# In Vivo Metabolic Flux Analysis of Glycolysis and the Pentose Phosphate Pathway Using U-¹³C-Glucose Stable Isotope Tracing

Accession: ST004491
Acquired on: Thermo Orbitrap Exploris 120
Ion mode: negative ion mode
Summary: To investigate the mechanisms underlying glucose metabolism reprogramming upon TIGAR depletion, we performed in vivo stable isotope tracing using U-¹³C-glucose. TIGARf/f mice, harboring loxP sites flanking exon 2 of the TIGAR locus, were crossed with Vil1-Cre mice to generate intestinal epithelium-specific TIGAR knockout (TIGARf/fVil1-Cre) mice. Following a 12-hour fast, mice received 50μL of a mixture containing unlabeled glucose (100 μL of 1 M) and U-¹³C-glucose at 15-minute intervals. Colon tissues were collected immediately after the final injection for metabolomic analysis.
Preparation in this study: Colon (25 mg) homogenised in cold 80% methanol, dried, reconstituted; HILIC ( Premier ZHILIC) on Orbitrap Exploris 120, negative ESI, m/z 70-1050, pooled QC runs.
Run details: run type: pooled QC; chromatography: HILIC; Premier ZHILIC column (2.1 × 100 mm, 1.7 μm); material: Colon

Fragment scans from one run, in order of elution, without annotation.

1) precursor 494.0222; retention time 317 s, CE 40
-----
78.9593,30
96.9697,19
111.0203,5
132.0314,7
201.0710,42
202.0788,100
202.1031,5
203.0868,88
267.9559,9
323.0291,31
-----

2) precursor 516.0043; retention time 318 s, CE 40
-----
78.9592,25
96.9701,10
132.0305,13
201.0718,43
202.0788,99
203.0867,100
211.0015,10
289.9427,7
302.0038,4
323.0307,13
-----

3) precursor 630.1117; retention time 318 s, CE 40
-----
78.9593,20
96.9700,13
111.0201,5
141.0529,3
201.0715,51
202.0788,95
203.0869,100
323.0294,35
376.8820,3
505.5551,3
-----

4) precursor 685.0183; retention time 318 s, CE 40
-----
78.9591,63
96.9697,40
111.0201,8
150.9810,5
201.0715,45
202.0788,100
203.0871,100
211.0022,5
323.0291,71
440.9499,5
-----

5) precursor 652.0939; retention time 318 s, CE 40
-----
74.9738,3
78.9593,13
96.9698,8
128.0350,4
201.0714,42
202.0788,100
203.0869,86
250.3165,3
323.0305,15
328.0581,24
-----

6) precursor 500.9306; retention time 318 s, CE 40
-----
78.9592,22
116.9285,6
196.8975,5
201.0718,44
202.0788,91
203.0870,100
240.8667,24
256.8632,13
423.7768,4
482.9197,6
-----

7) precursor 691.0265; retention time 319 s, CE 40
-----
78.9592,16
96.9699,8
201.0714,43
202.0788,100
203.0872,86
219.0838,3
323.0293,12
385.0305,3
403.9575,3
446.9609,7
-----

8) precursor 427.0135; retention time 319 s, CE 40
-----
78.9590,16
96.9699,11
110.0253,7
160.9634,3
201.0715,52
202.0788,100
203.0872,88
213.1245,2
302.0043,12
345.0109,16
-----

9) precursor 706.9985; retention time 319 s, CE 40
-----
78.9592,9
96.9700,5
100.9557,2
201.0281,2
201.0714,36
202.0788,92
203.0871,100
323.0308,5
335.0392,3
606.9086,3
-----

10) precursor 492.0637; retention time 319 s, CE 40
-----
75.8735,3
78.9593,4
118.9707,3
201.0715,49
202.0788,100
203.0870,98
247.0854,3
323.0245,3
341.9545,3
345.0108,3
-----

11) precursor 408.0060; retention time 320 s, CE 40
-----
78.9592,10
96.9699,8
197.9239,2
201.0713,43
202.0788,100
202.9799,4
203.0867,96
323.0297,10
-----

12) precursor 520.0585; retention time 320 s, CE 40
-----
78.9591,19
88.0407,5
96.9695,13
174.0402,12
201.0711,38
202.0788,100
203.0870,95
323.0286,21
345.0126,5
520.0605,3
-----

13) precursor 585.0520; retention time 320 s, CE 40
-----
65.9971,2
201.0710,46
201.0930,4
202.0788,94
203.0870,100
261.0154,7
343.1791,3
-----

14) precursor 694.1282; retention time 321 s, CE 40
-----
78.9590,13
96.9702,3
201.0714,44
202.0788,100
203.0870,97
694.1279,8
-----

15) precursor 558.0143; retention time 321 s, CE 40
-----
77.9940,3
78.9594,9
174.0413,5
175.0233,3
200.0881,3
201.0716,42
202.0788,89
203.0515,3
203.0868,100
313.8717,3
-----

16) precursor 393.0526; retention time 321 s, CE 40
-----
104.9314,3
122.1229,2
174.0416,4
194.1866,3
201.0714,57
201.0930,5
202.0788,100
203.0872,93
298.2471,3
357.1025,3
-----

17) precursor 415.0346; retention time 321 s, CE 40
-----
201.0713,44
201.0930,4
202.0788,100
203.0871,88
415.0298,3
-----

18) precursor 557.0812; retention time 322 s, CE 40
-----
62.9672,4
78.9591,21
96.9699,5
158.9258,5
201.0715,53
202.0788,100
203.0872,87
330.1033,3
346.0549,4
557.0857,3
-----

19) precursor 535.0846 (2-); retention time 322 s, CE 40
-----
52.0598,3
78.9591,7
82.0384,3
84.9162,3
100.3047,3
201.0722,45
202.0552,2
202.0788,100
202.1033,6
203.0871,95
-----

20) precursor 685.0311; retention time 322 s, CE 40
-----
78.9591,25
198.9182,4
201.0712,48
202.0788,100
203.0874,87
312.9499,5
323.0302,4
406.9657,5
424.9781,18
497.6588,3
-----

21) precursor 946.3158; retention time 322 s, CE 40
-----
87.0084,3
201.0713,50
201.0931,5
202.0788,100
203.0868,96
290.0887,4
606.9387,3
655.2227,10
703.8365,3
923.2178,3
-----

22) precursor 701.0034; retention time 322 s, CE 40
-----
78.9592,20
90.9682,3
94.8896,4
201.0716,42
202.0586,2
202.0788,92
203.0872,100
440.9505,10
465.8033,3
523.2679,3
-----

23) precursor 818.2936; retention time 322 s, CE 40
-----
78.9584,3
201.0712,40
202.0788,87
203.0870,100
273.7447,3
301.9814,3
378.3085,3
402.1697,3
625.5024,3
629.8121,3
-----

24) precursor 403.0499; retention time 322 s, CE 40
-----
61.9884,3
78.9592,14
99.9935,3
158.9245,6
182.0436,6
201.0713,47
202.0788,100
203.0868,93
216.9303,3
374.2260,3
-----

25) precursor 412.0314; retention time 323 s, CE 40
-----
78.9592,36
96.9699,6
110.0361,9
122.9856,21
201.0710,52
202.0788,100
203.0867,99
288.0397,12
300.9893,7
412.0327,20
-----

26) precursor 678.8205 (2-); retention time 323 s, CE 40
-----
154.2000,3
201.0495,4
201.0716,45
202.0788,100
203.0871,86
290.1704,3
376.2673,3
491.1713,3
678.8235,7
966.3146,3
-----

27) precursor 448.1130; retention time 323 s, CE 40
-----
78.9592,4
80.9655,5
166.0181,19
201.0716,48
202.0788,100
203.0518,4
203.0613,4
203.0871,88
219.0841,3
328.0577,3
-----

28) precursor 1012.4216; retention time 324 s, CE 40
-----
59.0139,4
77.0326,3
78.9595,3
100.0410,7
125.0722,4
161.0731,3
201.0716,41
202.0788,100
203.0869,90
533.2378,3
-----

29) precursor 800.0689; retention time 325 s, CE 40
-----
78.9591,95
96.9696,19
158.9255,16
201.0715,32
202.0788,69
203.0868,69
240.9289,18
282.0389,17
606.0735,33
628.0559,100
-----

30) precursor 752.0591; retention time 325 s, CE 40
-----
78.9592,74
96.9699,19
201.0715,44
202.0788,99
203.0871,100
312.9486,15
346.0563,25
448.0046,28
520.0269,13
558.0647,37
-----

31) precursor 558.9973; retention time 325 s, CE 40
-----
78.9591,100
96.9697,29
158.9253,13
171.0066,14
201.0717,17
202.0788,35
203.0872,35
272.9551,7
346.0561,15
347.0588,34
-----

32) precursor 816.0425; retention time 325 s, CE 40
-----
78.9591,70
158.9257,28
201.0717,41
202.0788,100
203.0869,92
272.9575,10
282.0385,13
384.9846,11
606.0748,66
644.0334,25
-----

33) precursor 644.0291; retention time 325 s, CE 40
-----
78.9591,99
96.9696,20
201.0718,49
202.0788,100
203.0872,98
282.0385,11
300.0490,18
417.9732,17
601.0263,15
644.0289,39
-----

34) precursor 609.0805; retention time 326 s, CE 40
-----
78.9592,100
80.9634,19
96.9699,14
158.9255,44
160.9304,14
201.0716,28
202.0788,68
203.0874,58
387.9925,12
609.0827,80
-----

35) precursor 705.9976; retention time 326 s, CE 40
-----
78.9591,52
178.8843,49
196.8949,100
201.0713,36
202.0788,89
203.0870,83
226.8613,24
242.8558,89
402.9964,27
468.9149,47
-----

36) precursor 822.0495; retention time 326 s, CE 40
-----
78.9591,35
96.9698,6
198.9184,6
201.0714,44
202.0788,100
203.0873,87
240.9285,8
282.0386,7
628.0531,14
730.0070,13
-----

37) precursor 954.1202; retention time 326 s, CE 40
-----
78.9591,59
96.9698,14
158.9255,32
201.0714,40
202.0788,96
203.0869,96
272.9576,16
282.0392,19
384.9849,13
606.0735,100
-----

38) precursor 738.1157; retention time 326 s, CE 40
-----
78.9592,61
96.9702,7
158.9259,17
201.0713,49
202.0788,98
203.0873,100
272.9590,9
384.9847,8
606.0722,15
738.1220,19
-----

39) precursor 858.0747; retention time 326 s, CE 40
-----
78.9591,29
96.9694,3
158.9256,8
201.0713,53
202.0533,4
202.0788,100
203.0870,93
282.0390,5
606.0739,23
628.0568,12
-----

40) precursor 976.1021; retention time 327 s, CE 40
-----
78.9592,71
96.9700,17
158.9256,37
201.0719,32
202.0788,69
203.0872,77
272.9584,13
282.0380,15
384.9862,14
606.0750,100
-----

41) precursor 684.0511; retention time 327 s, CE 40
-----
78.9592,68
96.9699,10
158.9257,9
201.0716,50
202.0788,96
203.0868,100
282.0387,13
382.9945,8
444.9508,27
684.0533,19
-----

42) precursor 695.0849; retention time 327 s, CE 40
-----
78.9592,89
96.9698,37
135.0314,19
150.9809,4
192.9920,2
201.0716,15
202.0788,33
203.0872,31
211.0024,5
347.0403,100
-----

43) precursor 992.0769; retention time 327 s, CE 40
-----
78.9591,45
96.9698,9
158.9261,24
201.0721,49
202.0788,100
203.0869,96
272.9580,12
282.0394,10
384.9861,10
606.0748,61
-----

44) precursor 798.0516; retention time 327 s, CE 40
-----
78.9591,29
96.9701,6
158.9258,9
201.0717,49
202.0788,96
202.1032,5
203.0871,100
282.0385,5
606.0719,16
628.0562,32
-----

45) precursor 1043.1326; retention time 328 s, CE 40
-----
78.9591,69
96.9697,30
135.0314,12
150.9805,4
201.0715,41
202.0788,78
203.0872,82
211.0017,4
347.0399,100
695.0850,10
-----

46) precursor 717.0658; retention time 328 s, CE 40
-----
78.9592,99
96.9697,38
135.0315,15
150.9801,5
201.0714,47
202.0788,100
203.0871,99
211.0014,6
347.0402,81
448.9886,18
-----

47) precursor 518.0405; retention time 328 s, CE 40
-----
78.9591,59
96.9697,22
135.0312,8
201.0715,41
202.0788,100
203.0869,93
221.0879,4
347.0409,16
348.0432,46
384.9827,3
-----

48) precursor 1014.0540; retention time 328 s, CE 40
-----
78.9594,14
96.9698,3
201.0716,48
202.0534,5
202.0788,88
203.0522,4
203.0873,100
628.0605,7
644.0364,4
767.4734,4
-----

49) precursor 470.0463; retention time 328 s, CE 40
-----
78.9592,100
96.9698,68
134.0335,2
138.9798,3
199.0010,11
201.0717,30
202.0788,64
203.0872,67
282.0410,3
300.0495,79
-----

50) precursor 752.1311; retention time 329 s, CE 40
-----
78.9591,85
96.9699,11
158.9256,45
201.0714,55
202.0788,100
203.0869,98
272.9564,19
384.9854,17
428.0960,15
752.1308,52
-----

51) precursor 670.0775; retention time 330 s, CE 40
-----
56.0508,2
78.9591,10
96.9699,8
201.0717,41
202.0788,100
202.1147,2
203.0870,90
219.0827,2
300.0487,4
347.0403,6
-----

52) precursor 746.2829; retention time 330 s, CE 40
-----
59.0140,3
78.9592,2
89.0243,2
98.9725,2
201.0714,54
202.0788,98
203.0869,100
269.7291,2
290.2333,2
586.2018,4
-----

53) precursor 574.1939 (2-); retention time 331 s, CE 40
-----
68.3555,2
87.0087,4
120.2535,2
142.0519,2
201.0715,47
202.0788,94
203.0873,100
489.8784,2
574.1968,3
1105.4664,2
-----

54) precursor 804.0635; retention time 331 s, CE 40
-----
78.9593,8
96.9700,3
201.0716,51
202.0788,98
202.1032,4
203.0533,3
203.0871,100
-----

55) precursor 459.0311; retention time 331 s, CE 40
-----
78.9591,22
96.9698,50
135.0304,7
138.9802,5
157.0123,5
175.0227,4
201.0715,51
202.0788,97
203.0873,100
229.0134,18
-----

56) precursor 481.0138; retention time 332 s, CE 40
-----
78.9590,25
96.9695,31
135.0297,7
138.9813,5
201.0711,53
202.0788,96
203.0868,100
229.0115,9
258.9616,6
318.9833,5
-----

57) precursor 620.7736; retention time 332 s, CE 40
-----
78.9592,3
104.8942,3
118.8644,3
153.0325,3
170.0583,4
201.0712,43
202.0788,93
203.0868,100
421.0638,3
444.6562,3
-----

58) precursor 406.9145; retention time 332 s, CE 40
-----
78.9592,12
116.9293,8
196.8948,4
201.0716,45
202.0788,100
203.0867,90
238.8501,4
240.8669,8
256.8628,4
370.8944,4
-----

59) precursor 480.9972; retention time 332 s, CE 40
-----
78.9594,8
96.9698,9
201.0718,45
202.0788,99
203.0869,100
-----

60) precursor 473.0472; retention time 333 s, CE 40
-----
78.9591,50
96.9696,100
135.0296,2
138.9798,12
157.0128,5
201.0712,22
202.0788,46
203.0869,48
229.0126,28
243.0282,4
-----

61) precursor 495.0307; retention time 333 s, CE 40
-----
78.9591,31
96.9697,36
135.0306,4
138.9803,3
201.0717,45
202.0788,98
203.0867,100
229.0117,10
243.0281,10
276.9708,5
-----

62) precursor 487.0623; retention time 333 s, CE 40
-----
78.9592,100
96.9697,4
201.0714,4
202.0788,6
203.0870,7
243.0279,82
-----

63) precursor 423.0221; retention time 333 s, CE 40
-----
61.0102,18
99.0089,41
101.0054,21
161.0263,27
201.0712,59
202.0788,100
203.0868,92
279.0534,93
307.0484,83
351.0404,22
-----

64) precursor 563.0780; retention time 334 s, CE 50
-----
78.9593,15
96.9701,4
201.0715,55
202.0563,2
202.0788,100
203.0871,92
455.1639,3
-----

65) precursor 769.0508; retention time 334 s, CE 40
-----
78.9592,100
96.9700,4
201.0713,18
202.0788,35
203.0870,37
243.0278,88
256.8955,5
276.8399,5
360.9500,8
525.0188,25
-----

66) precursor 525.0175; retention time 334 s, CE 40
-----
78.9591,100
96.9697,5
201.0715,17
201.0934,2
202.0788,33
203.0867,32
243.0278,69
256.8947,3
360.9496,3
525.0182,2
-----

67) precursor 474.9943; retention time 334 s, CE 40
-----
78.9591,100
96.9696,22
156.9371,6
196.9859,10
201.0714,31
202.0788,60
203.0871,56
284.9848,8
384.9995,9
403.0107,42
-----

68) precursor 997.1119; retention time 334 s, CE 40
-----
78.9592,64
201.0713,42
202.0788,100
203.0873,83
240.9145,5
243.0281,43
278.8724,4
296.8826,5
344.9754,10
509.0448,53
-----

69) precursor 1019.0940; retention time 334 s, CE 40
-----
78.9591,88
201.0715,49
202.0788,92
203.0869,100
243.0275,50
300.8637,9
344.9775,13
446.9214,23
509.0465,11
610.9930,42
-----

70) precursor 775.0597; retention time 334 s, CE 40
-----
78.9591,100
96.9699,5
201.0715,43
202.0788,77
203.0869,74
243.0275,56
344.9764,13
446.9239,29
509.0458,16
610.9958,13
-----

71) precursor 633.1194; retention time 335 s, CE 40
-----
78.9592,16
96.9699,4
113.1241,3
201.0713,46
202.0788,100
203.0869,93
225.0182,8
243.0291,5
389.0854,24
558.2363,3
-----

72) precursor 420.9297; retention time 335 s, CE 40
-----
78.9594,13
116.9290,15
196.8949,11
201.0715,46
202.0788,100
203.0868,92
240.8681,25
256.8622,18
274.8719,5
402.9177,5
-----

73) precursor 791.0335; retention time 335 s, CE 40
-----
78.9592,21
185.8498,3
201.0717,50
202.0788,87
203.0871,100
210.8610,3
219.0824,3
243.0280,11
344.9759,5
509.0421,9
-----

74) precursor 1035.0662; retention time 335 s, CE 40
-----
51.9399,3
78.9593,8
201.0716,50
202.0788,100
203.0871,96
243.0289,6
262.0116,3
540.1999,3
702.8932,3
-----

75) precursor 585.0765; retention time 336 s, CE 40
-----
78.9591,71
96.9697,100
158.9258,6
201.0713,10
202.0788,20
203.0868,22
229.9990,9
428.0276,18
473.0846,31
585.0781,9
-----

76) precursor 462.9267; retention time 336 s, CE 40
-----
78.9592,59
158.9261,5
201.0716,22
202.0788,39
203.0870,35
218.8921,7
236.9028,8
346.9400,11
364.9503,100
462.9270,9
-----

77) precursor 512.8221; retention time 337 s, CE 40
-----
78.9593,6
201.0716,48
202.0788,97
203.0507,6
203.0872,100
236.9037,13
280.8482,52
298.8590,67
316.8701,52
414.8448,32
-----

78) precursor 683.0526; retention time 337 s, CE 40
-----
78.9592,30
96.9697,53
158.9258,4
201.0716,46
202.0788,100
203.0872,95
230.0000,6
428.0283,9
473.0858,17
585.0772,33
-----

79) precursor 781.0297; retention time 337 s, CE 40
-----
78.9593,9
96.9696,18
201.0717,54
201.0957,3
202.0788,95
203.0874,100
266.2385,3
428.0233,4
473.0860,7
585.0778,26
-----

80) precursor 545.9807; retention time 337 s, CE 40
-----
78.9592,100
96.9698,10
134.0477,19
158.9258,28
201.0715,34
202.0788,78
203.0871,77
346.0546,16
426.0227,39
448.0050,42
-----

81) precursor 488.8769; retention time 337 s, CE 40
-----
78.9592,6
96.9698,26
176.9366,7
194.9465,18
201.0714,45
201.0930,4
202.0788,88
202.1031,5
203.0871,100
292.9237,6
-----

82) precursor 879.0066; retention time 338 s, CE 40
-----
78.9593,6
96.9700,6
98.0585,3
201.0716,49
202.0788,100
203.0870,92
411.3387,3
585.0765,7
-----

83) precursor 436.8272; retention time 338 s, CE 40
-----
78.9594,7
146.8131,3
201.0717,47
202.0788,96
203.0871,100
218.8916,4
236.9032,14
274.2149,3
320.8424,27
338.8514,14
-----

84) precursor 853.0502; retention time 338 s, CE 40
-----
78.9591,85
134.0474,29
158.9256,48
201.0711,11
202.0788,23
203.0869,22
272.9571,6
328.0455,9
408.0121,7
426.0223,100
-----

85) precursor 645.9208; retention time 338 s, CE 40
-----
78.9593,11
201.0717,49
202.0788,100
203.0873,100
280.8481,6
332.9254,5
467.9814,9
529.9332,6
547.9457,29
565.9550,5
-----

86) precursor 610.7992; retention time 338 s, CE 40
-----
86.9463,3
201.0715,46
202.0788,100
202.1030,4
203.0872,84
224.7468,3
298.8597,4
414.8498,5
608.4200,3
-----

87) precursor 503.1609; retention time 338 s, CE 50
-----
66.0617,2
117.8525,3
143.8720,2
151.1625,3
201.0717,45
202.0546,3
202.0788,100
203.0873,91
-----

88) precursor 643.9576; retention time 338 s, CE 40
-----
78.9590,19
134.0474,9
158.9260,10
201.0714,47
202.0788,98
203.0867,100
278.8718,8
426.0212,13
448.0047,11
545.9702,10
-----

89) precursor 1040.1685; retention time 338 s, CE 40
-----
78.9591,84
96.9699,10
134.0474,17
158.9260,22
201.0715,49
202.0788,96
203.0873,100
322.0444,21
370.0555,60
426.0223,51
-----

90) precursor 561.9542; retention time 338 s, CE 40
-----
78.9592,74
96.9699,11
134.0476,18
158.9257,31
201.0715,58
202.0788,96
203.0872,100
328.0457,8
346.0551,16
426.0238,57
-----

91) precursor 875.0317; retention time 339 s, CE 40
-----
78.9591,75
134.0473,31
158.9256,49
201.0715,42
202.0788,100
203.0869,98
328.0468,7
426.0222,45
429.9938,22
527.9707,39
-----

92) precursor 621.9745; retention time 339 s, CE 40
-----
78.9593,10
126.0572,3
158.9270,4
201.0716,46
202.0788,88
202.9731,3
203.0871,100
426.0240,21
455.6858,3
-----

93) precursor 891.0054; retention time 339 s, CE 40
-----
78.9591,37
130.9172,3
134.0473,12
158.9257,24
201.0712,48
202.0788,100
203.0869,99
232.0618,3
426.0213,33
493.7828,3
-----

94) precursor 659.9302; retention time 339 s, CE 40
-----
78.9592,18
134.0475,4
158.9251,5
201.0712,49
202.0788,97
203.0871,100
276.8383,7
426.0229,11
525.9238,4
561.9487,4
-----

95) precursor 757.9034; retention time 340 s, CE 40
-----
56.9485,2
78.9593,4
201.0714,51
202.0788,89
203.0871,100
276.8391,2
525.9222,2
534.7971,2
543.9345,2
561.9467,7
-----

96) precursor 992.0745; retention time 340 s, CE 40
-----
78.9592,52
96.9698,21
111.0204,6
158.9257,13
201.0717,54
202.0788,100
203.0873,99
211.0020,6
323.0294,30
565.0487,46
-----

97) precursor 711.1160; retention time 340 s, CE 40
-----
201.0712,56
202.0788,98
203.0521,3
203.0867,100
219.0808,2
220.0798,2
322.0464,3
456.3028,2
-----

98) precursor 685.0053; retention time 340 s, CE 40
-----
78.9592,21
96.9699,8
201.0715,48
202.0788,95
203.0472,4
203.0870,100
240.9286,4
241.0130,4
323.0292,6
587.0295,30
-----

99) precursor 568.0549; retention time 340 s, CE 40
-----
78.9591,61
96.9697,23
158.9256,11
201.0716,46
202.0788,95
203.0869,100
324.0320,17
325.0327,14
326.0367,15
568.0518,17
-----

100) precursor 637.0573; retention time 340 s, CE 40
-----
76.9466,2
78.9588,21
134.0471,4
158.9258,7
201.0713,50
202.0788,100
203.0869,96
426.0224,21
-----

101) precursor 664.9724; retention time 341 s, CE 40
-----
78.9591,18
158.9253,10
178.8842,12
180.9002,7
196.8952,27
201.0714,46
202.0788,100
203.0871,94
242.8562,16
402.9948,15
-----

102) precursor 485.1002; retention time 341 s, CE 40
-----
79.9575,4
80.9650,12
128.0357,4
143.0468,7
150.0231,50
201.0716,48
202.0788,100
203.0870,99
306.0762,12
485.1000,16
-----

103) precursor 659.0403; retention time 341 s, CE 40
-----
78.9591,10
134.0475,4
158.9256,6
201.0718,43
201.0931,4
202.0788,95
202.9778,3
203.0522,3
203.0871,100
426.0219,7
-----

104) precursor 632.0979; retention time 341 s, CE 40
-----
78.9591,100
96.9697,12
120.9812,3
176.9364,4
192.0187,4
201.0715,36
202.0788,73
203.0869,66
210.0288,43
289.9956,6
-----

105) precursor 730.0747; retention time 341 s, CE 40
-----
78.9591,22
96.9697,5
120.9804,2
132.1349,2
176.9361,3
201.0716,53
202.0788,100
203.0871,99
210.0286,14
289.9963,4
-----

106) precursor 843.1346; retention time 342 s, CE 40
-----
78.9591,99
96.9695,10
176.9366,7
192.0184,6
201.0715,40
202.0788,100
203.0868,100
210.0284,41
289.9940,17
421.0645,15
-----

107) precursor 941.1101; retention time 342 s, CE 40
-----
78.9592,24
96.9701,3
176.9379,3
201.0717,44
202.0788,91
203.0870,100
210.0279,10
219.0806,3
289.9946,3
421.0654,7
-----

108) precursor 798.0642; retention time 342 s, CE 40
-----
78.9591,17
96.9700,6
201.0716,49
202.0788,100
202.1032,5
203.0870,96
323.0298,14
565.0490,18
587.0329,5
646.1282,3
-----

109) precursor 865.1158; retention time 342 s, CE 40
-----
78.9592,21
180.9077,4
198.9186,13
201.0716,50
202.0538,3
202.0788,100
203.0871,93
311.9771,9
428.7539,3
443.0469,3
-----

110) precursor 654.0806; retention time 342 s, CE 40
-----
78.9592,31
99.9410,3
180.9073,4
198.9185,16
201.0717,52
202.0788,100
203.0870,87
210.0292,4
311.9789,8
461.2937,3
-----

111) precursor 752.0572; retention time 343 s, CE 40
-----
71.0279,3
78.9592,6
201.0713,46
202.0788,99
203.0870,100
235.2545,3
606.0040,2
-----

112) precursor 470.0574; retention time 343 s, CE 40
-----
78.9596,13
96.9694,14
102.0669,3
125.8359,3
201.0717,46
202.0580,2
202.0788,100
203.0874,93
259.0238,9
464.3281,3
-----

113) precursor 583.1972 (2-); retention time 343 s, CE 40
-----
59.0138,5
87.0092,8
151.4764,3
201.0712,40
202.0788,100
203.0871,94
219.0817,3
567.8357,3
601.3421,3
1020.7723,3
-----

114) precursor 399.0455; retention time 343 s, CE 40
-----
67.0548,3
78.9594,16
79.9570,3
96.9703,3
171.0070,7
201.0717,65
202.0788,100
203.0870,97
230.8616,3
337.8915,3
-----

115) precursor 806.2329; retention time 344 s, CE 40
-----
78.9592,33
101.0250,4
140.0120,19
161.0459,5
179.1392,3
201.0713,57
202.0788,100
203.0873,98
221.0679,4
545.1714,4
-----

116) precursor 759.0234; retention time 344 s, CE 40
-----
78.9595,7
96.9695,14
140.0122,10
176.9372,6
194.9472,10
201.0489,5
201.0713,49
202.0788,100
203.0874,93
237.9890,9
-----

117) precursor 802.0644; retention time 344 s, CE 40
-----
78.9592,14
96.9697,21
140.0121,29
201.0714,48
202.0788,98
203.0870,100
237.9896,31
281.0317,6
379.0123,4
569.7994,3
-----

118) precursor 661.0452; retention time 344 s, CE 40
-----
78.9593,18
93.9468,3
96.9698,15
140.0121,20
176.9373,3
201.0714,49
202.0788,100
203.0869,94
237.9891,26
281.0316,6
-----
